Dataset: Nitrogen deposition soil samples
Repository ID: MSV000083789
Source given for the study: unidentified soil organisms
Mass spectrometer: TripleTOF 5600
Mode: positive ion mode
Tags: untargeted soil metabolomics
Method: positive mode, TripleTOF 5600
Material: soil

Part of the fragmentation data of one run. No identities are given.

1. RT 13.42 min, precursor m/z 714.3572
107.049	13
133.064	10
163.075	18
307.129	8
325.139	19
358.312	20
384.319	26
386.344	56
402.352	17
403.372	39
414.376	18
639.592	9
669.596	18
669.622	25
669.653	9
696.631	46
697.667	43
714.365	100

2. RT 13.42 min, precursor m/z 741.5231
364.358	8
365.358	7
381.385	16
382.380	12
382.403	5
386.340	4
494.486	18
512.503	9
512.516	12
645.615	8
646.631	100
664.631	29
664.662	7
681.628	4
682.654	100

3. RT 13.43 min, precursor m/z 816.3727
107.049	3
114.125	4
116.116	2
131.052	2
133.057	1
145.064	3
163.078	10
171.081	6
277.124	1
307.132	6
382.389	11
426.199	1
646.637	3
665.582	5
741.588	4
816.370	100

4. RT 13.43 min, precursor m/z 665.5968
100.111	4
364.354	5
366.372	6
381.381	19
383.398	23
384.322	6
401.355	6
647.643	100
665.596	8

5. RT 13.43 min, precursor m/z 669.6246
105.070	14
366.377	5
381.376	8
383.380	26
383.430	5
386.342	100
403.347	10
403.380	30
647.647	8
669.625	82

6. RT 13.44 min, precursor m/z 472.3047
80.051	3
83.091	13
100.113	100
133.083	24
194.116	10

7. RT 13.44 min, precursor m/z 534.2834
60.082	17
155.073	32
173.080	56
517.195	5
517.232	100
534.279	5

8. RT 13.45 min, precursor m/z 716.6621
358.310	29
375.327	14
384.327	34
386.338	13
388.370	17
401.349	14
639.576	100
640.585	8
657.596	34
663.563	6
663.584	7
667.602	38
671.613	6
681.602	8
681.623	17
698.637	7
699.603	16
716.662	28

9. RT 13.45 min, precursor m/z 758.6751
74.097	87
222.083	28
281.053	68
384.330	100
386.344	60
401.353	89
414.359	31
431.411	28
665.576	44
667.585	44
667.621	88
681.574	27
685.593	27
685.626	53
695.617	99
695.660	40
695.693	27
713.660	27

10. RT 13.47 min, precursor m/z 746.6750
355.297	3
384.327	33
401.354	33
665.595	100
669.627	4
683.603	21
701.620	53
707.584	8
707.618	9
746.669	7

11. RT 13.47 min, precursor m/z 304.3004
58.068	15
69.070	3
91.054	100
212.237	44
304.297	76

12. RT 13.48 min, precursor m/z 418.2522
46.068	54
83.053	9
101.059	17
111.044	43
129.055	49
183.100	23
201.113	100
255.160	9
311.136	3
329.166	10
401.212	88
418.253	51

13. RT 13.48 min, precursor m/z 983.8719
384.327	15
401.353	22
665.593	100
683.622	11
965.836	7
965.862	10
965.893	4
983.872	95

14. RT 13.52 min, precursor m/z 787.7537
74.101	4
86.098	9
102.128	100
103.131	9
122.096	4
335.119	9
384.329	13
401.348	15
402.368	8
646.642	13
647.624	16
670.619	10
686.623	7
688.623	13
703.620	17
742.684	7
770.716	28
787.744	84

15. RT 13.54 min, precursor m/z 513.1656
80.051	8
81.053	2
107.044	1
113.108	6
122.095	8
133.064	3
428.203	15
455.246	4
513.168	100

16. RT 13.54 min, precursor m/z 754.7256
74.097	5
381.378	15
645.625	65
663.617	13
663.644	17
681.655	100
754.729	7

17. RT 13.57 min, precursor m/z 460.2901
60.084	5
74.099	6
80.052	8
88.076	4
94.067	10
119.083	3
135.077	7
136.113	11
213.101	22
255.148	33
297.197	44
339.245	39
381.289	100
381.319	7
387.201	6
415.222	6
460.291	27

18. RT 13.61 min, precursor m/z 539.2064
147.066	6
148.064	5
195.034	4
281.052	16
282.054	27
283.048	30
284.051	16
328.966	4
329.963	7
342.018	4
343.018	4
344.013	4
396.185	5
418.029	3
506.106	15
522.124	4
522.151	3
539.210	100

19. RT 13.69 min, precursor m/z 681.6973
100.113	5
364.357	11
381.383	41
645.626	100
663.634	28

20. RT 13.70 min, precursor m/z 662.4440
85.100	3
89.062	12
609.534	12
662.451	100

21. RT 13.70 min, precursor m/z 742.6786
74.100	19
381.381	17
382.393	17
383.406	8
384.313	11
384.329	20
401.351	17
414.376	15
646.615	40
647.630	100
665.593	78
665.646	11
667.628	11
683.603	9
683.637	55
683.668	9
697.650	9
742.676	16

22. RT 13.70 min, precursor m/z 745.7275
355.304	3
384.322	22
385.329	18
386.342	24
387.343	23
401.350	20
402.358	16
403.371	8
404.369	11
665.598	56
667.587	4
667.619	13
668.616	100
683.602	10
683.635	6
686.597	7
686.629	33
701.618	39

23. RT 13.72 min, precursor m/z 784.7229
100.113	9
384.328	13
386.344	19
401.348	11
403.365	13
647.625	3
667.610	100
685.596	7
685.621	38
724.590	19
726.612	6
784.721	42

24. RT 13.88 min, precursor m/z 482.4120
60.083	13
100.115	26
101.064	19
102.129	100
105.070	12
107.052	14
133.066	20
145.068	19
147.081	12
155.025	9
163.071	31
177.107	9
209.031	20
397.191	20
414.266	7
441.303	22
465.386	7
482.407	38

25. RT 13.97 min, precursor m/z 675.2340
105.071	3
358.309	7
359.316	4
375.323	1
375.356	1
376.338	8
384.330	5
385.327	8
395.195	3
401.356	4
402.364	4
640.585	40
657.571	2
657.617	1
658.489	1
658.602	19
675.234	100

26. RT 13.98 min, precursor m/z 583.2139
116.961	3
121.067	2
195.030	5
257.134	4
301.150	2
371.048	2
413.175	2
413.192	1
413.261	4
498.194	30
515.199	23
515.234	9
583.210	100

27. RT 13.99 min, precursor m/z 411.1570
80.053	5
80.951	13
217.019	10
248.207	3
353.136	8
411.156	100

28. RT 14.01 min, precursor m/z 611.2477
73.048	14
74.049	5
147.066	6
148.068	7
207.033	5
221.084	17
222.082	15
267.002	22
268.001	20
281.052	25
282.049	21
326.967	10
355.068	49
356.070	100
401.986	24
490.068	6
578.128	6
611.240	89

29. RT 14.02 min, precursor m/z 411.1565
80.948	5
217.010	5
332.289	2
353.159	12
411.155	100

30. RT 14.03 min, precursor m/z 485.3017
89.060	65
112.898	44
113.106	73
113.115	44
133.085	32
328.209	100
427.201	86
